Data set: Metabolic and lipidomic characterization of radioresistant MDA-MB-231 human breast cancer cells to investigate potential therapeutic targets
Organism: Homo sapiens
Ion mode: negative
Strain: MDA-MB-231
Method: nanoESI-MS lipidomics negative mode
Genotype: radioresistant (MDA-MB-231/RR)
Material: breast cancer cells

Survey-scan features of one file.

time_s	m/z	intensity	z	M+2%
94	610.0	8.1e3	-	-
94	808.6	8.0e3	-	-
94	607.0	7.8e3	-	-
94	537.1	1.3e4	-	-
94	564.1	1.2e4	-	-
94	578.1	8.0e3	-	-
94	808.1	9.4e3	-	-
94	747.6	8.5e3	-	-
95	535.1	8.7e3	-	-
95	568.1	7.6e3	1	-
95	788.3	1.3e4	1	-
95	785.6	1.3e4	-	-
95	587.0	8.8e3	-	-
95	561.7	8.0e3	-	-
95	807.3	8.4e3	-	-
96	786.6	1.4e4	-	-
96	596.2	7.7e3	-	-
96	747.5	7.8e3	-	-
96	563.7	1.3e4	-	-
96	885.6	1.0e4	-	-
96	536.4	8.2e3	-	-
96	787.8	1.1e4	-	-
96	535.0	8.6e3	-	-
97	563.1	1.6e4	-	-
97	594.2	1.2e4	-	-
97	564.7	1.1e4	-	-
97	586.2	8.7e3	-	-
97	586.9	1.0e4	1	-
97	565.0	1.4e4	-	-
97	561.1	8.9e3	-	-
97	789.3	7.9e3	-	-
97	584.4	1.3e4	-	-
97	885.6	1.0e4	-	-
98	585.2	1.6e4	-	-
98	537.0	1.2e4	-	-
98	616.1	8.5e3	-	-
98	718.5	7.7e3	-	-
98	760.6	9.9e3	1	-
98	566.1	9.2e3	-	-
98	786.1	1.6e4	-	-
98	788.6	1.1e4	-	-
98	564.2	1.2e4	-	-
98	584.8	1.7e4	-	-
98	563.4	1.4e4	-	-
98	747.5	8.3e3	-	-
99	789.2	7.8e3	-	-
99	535.1	8.4e3	-	-
99	586.0	1.0e4	-	-
99	582.8	7.7e3	-	-
99	564.7	1.1e4	-	-
99	759.9	7.9e3	-	-
100	787.8	1.1e4	-	-
100	608.5	8.1e3	-	-
100	608.9	7.9e3	-	-
100	787.3	1.1e4	-	-
100	787.2	1.0e4	-	-
100	718.6	7.7e3	-	-
100	615.8	7.6e3	-	-
100	785.7	1.4e4	-	-
100	885.5	1.1e4	-	-
100	760.3	1.0e4	-	-
100	584.0	8.5e3	-	-
100	595.2	7.6e3	-	-
100	608.5	7.6e3	-	-
100	564.1	1.3e4	-	-
100	562.5	9.9e3	-	-
100	596.2	7.7e3	-	-
101	534.9	8.9e3	-	-
101	585.9	8.8e3	-	-
101	788.6	1.3e4	-	-
101	747.7	1.0e4	-	-
101	616.0	9.4e3	-	-
101	577.9	8.2e3	-	-
101	760.0	8.0e3	-	-
101	594.4	1.2e4	-	-
101	536.8	9.6e3	-	-
101	785.6	1.5e4	-	-
101	594.2	1.2e4	-	-
101	807.9	8.7e3	-	-
101	535.1	8.0e3	-	-
102	786.1	1.6e4	-	-
102	564.5	9.2e3	-	-
102	562.6	1.4e4	-	-
102	565.0	1.3e4	-	-
102	611.0	8.1e3	-	-
102	759.9	8.7e3	-	-
102	885.7	9.5e3	-	-
102	537.3	1.0e4	-	-
102	566.0	8.9e3	1	-
102	562.4	7.7e3	-	-
103	785.2	7.6e3	-	-
103	787.8	1.1e4	-	-
103	587.2	8.2e3	1	-
103	584.2	8.9e3	-	-
103	760.5	8.6e3	-	-
103	563.0	1.9e4	-	-
103	594.1	1.3e4	-	-
103	536.7	1.0e4	-	-
103	561.9	8.9e3	-	-
103	612.1	7.6e3	-	-
103	610.5	9.6e3	-	-
103	561.1	8.3e3	-	-
104	786.8	1.2e4	-	-
104	585.9	8.8e3	-	-
104	535.0	8.2e3	-	-
104	584.8	1.6e4	-	-
104	807.4	8.8e3	-	-
104	785.8	1.4e4	-	-
104	760.0	9.2e3	-	-
105	747.6	8.8e3	1	-
105	565.2	1.2e4	-	-
105	885.6	1.1e4	-	-
105	565.5	8.6e3	-	-
105	786.1	1.6e4	-	-
105	789.4	7.6e3	-	-
106	786.5	1.3e4	-	-
106	594.2	1.3e4	-	-
106	563.4	1.2e4	-	-
106	537.0	1.3e4	-	-
106	596.1	7.6e3	-	-
106	807.6	1.0e4	1	-
106	536.5	8.2e3	-	-
107	584.9	1.6e4	-	-
107	788.1	1.3e4	-	-
107	563.3	1.5e4	-	-
107	593.8	1.0e4	1	-
107	747.6	7.8e3	-	-
108	563.8	1.2e4	-	-
108	616.0	9.0e3	-	-
108	584.0	9.8e3	-	-
108	788.6	1.1e4	-	-
108	585.4	1.1e4	-	-
108	566.3	8.6e3	-	-
108	885.6	1.1e4	-	-
108	562.1	9.7e3	-	-
108	612.1	8.0e3	-	-
108	786.3	1.5e4	-	-
108	537.3	8.7e3	-	-
108	609.2	8.4e3	-	-
108	558.9	8.0e3	-	-
108	586.3	9.5e3	-	-
109	537.1	1.2e4	-	-
109	789.5	7.6e3	1	-
109	785.7	1.3e4	-	-
109	785.2	9.1e3	-	-
109	578.2	7.7e3	1	-
109	885.7	9.5e3	-	-
109	610.8	8.1e3	-	-
109	563.1	1.6e4	-	-
109	609.9	7.6e3	-	-
109	747.6	8.3e3	1	-
110	785.3	8.6e3	-	-
110	584.8	1.5e4	1	-
110	785.7	1.3e4	-	-
110	563.2	1.6e4	-	-
110	535.9	7.6e3	-	-
110	787.7	1.0e4	-	-
110	759.9	8.1e3	-	-
111	608.9	7.9e3	-	-
111	535.3	8.1e3	-	-
111	616.2	8.9e3	-	-
111	585.1	1.5e4	-	-
111	594.2	1.3e4	-	-
112	578.1	7.8e3	-	-
112	562.5	1.2e4	-	-
112	785.8	1.4e4	-	-
112	760.1	8.7e3	-	-
112	582.9	8.6e3	-	-
112	565.1	1.4e4	-	-
112	885.6	1.1e4	-	-
113	562.9	1.5e4	-	-
113	562.2	9.3e3	-	-
113	565.2	1.1e4	-	-
113	788.2	1.2e4	-	-
113	586.6	8.7e3	-	-
113	537.3	1.1e4	1	-
113	584.1	1.0e4	-	-
113	586.0	8.7e3	-	-
113	785.8	1.4e4	-	-
113	562.0	8.2e3	-	-
114	583.0	7.6e3	-	-
114	537.1	1.3e4	-	-
114	585.8	1.0e4	-	-
114	578.1	8.0e3	-	-
114	886.6	7.6e3	1	-
114	788.0	1.0e4	-	-
114	747.6	7.7e3	1	-
115	564.5	1.0e4	-	-
115	808.0	8.4e3	-	-
115	584.9	1.6e4	-	-
115	564.8	1.1e4	-	-
115	562.4	1.0e4	-	-
116	584.6	1.3e4	-	-
116	537.1	1.3e4	-	-
117	563.3	1.7e4	-	-
118	594.2	1.3e4	-	-
118	788.7	1.2e4	-	-
118	536.7	8.6e3	-	-
119	747.6	8.0e3	-	-
119	565.3	1.1e4	-	-
